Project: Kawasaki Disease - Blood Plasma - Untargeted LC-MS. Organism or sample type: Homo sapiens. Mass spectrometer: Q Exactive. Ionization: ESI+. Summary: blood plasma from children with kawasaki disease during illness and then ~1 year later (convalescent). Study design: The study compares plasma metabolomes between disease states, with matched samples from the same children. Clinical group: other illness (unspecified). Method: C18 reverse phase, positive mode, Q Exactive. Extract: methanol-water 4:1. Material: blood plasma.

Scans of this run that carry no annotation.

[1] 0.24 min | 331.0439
strong (>30%): 56.965 80.948 82.945 225.055 243.066 287.055
medium (5-30%): 90.977 125.108 164.023 199.076 217.086 269.044 271.027 305.067
weak (<5%): 96.922 202.887

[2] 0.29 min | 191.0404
strong (>30%): 191.041
medium (5-30%): 173.030
weak (<5%): 62.982 80.948 132.987

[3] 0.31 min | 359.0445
strong (>30%): 269.049 359.044
medium (5-30%): 62.982 132.003 199.991 204.025 255.033 257.049 287.060 301.039
weak (<5%): 134.019 138.053 146.019 160.035 189.062 226.007 271.065 315.055

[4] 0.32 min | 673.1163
strong (>30%): 315.081 337.063 381.026
medium (5-30%): 91.882 160.044 199.992 204.025 254.080 279.057 576.734
weak (<5%): 143.914

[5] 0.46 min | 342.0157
strong (>30%): 342.016
medium (5-30%): 91.885 170.014 187.991 197.837 228.056 298.025
weak (<5%): 57.061

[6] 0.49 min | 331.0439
strong (>30%): 56.965 225.055 243.066 269.045 287.056 305.066 331.048
medium (5-30%): 125.107 144.034 164.023 181.065 197.061 199.076 200.023 201.055 217.086 231.066 261.076

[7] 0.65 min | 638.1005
strong (>30%): 132.066 160.060 293.099
medium (5-30%): 88.999 106.943 239.831 309.235 532.654

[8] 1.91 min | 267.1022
strong (>30%): 226.075 244.086
medium (5-30%): 83.951 199.027 262.097
weak (<5%): 58.035 157.178 197.970 211.859

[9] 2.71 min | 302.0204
strong (>30%): 112.100
medium (5-30%): 70.066 72.938 90.948 114.935 115.980 116.951 132.946 132.983 172.029 217.027 229.998 243.008 302.020
weak (<5%): 99.092 114.972 130.967 186.046

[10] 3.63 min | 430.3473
strong (>30%): 359.289 377.300
medium (5-30%): 163.143 209.134 217.191 245.155 323.269 341.280 358.283
weak (<5%): 59.047 87.111 91.883 130.043 133.065

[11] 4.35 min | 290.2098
strong (>30%): 290.210
medium (5-30%): 242.249
weak (<5%): 54.049 78.921 146.856 192.911 195.935

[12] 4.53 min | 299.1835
strong (>30%): 299.183
medium (5-30%): 106.865 112.100 271.146 271.178

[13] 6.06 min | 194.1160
strong (>30%): 135.044 194.117
medium (5-30%): 58.066 111.969 129.979
weak (<5%): 70.942 88.952 107.049 170.944 188.925

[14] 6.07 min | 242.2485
strong (>30%): 242.248
medium (5-30%): 54.022 57.071 88.076 91.883 113.964 153.099 159.970 190.873 205.239 208.884 231.900 236.879

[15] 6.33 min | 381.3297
strong (>30%): 381.330
medium (5-30%): 93.130 129.048 145.043 205.033
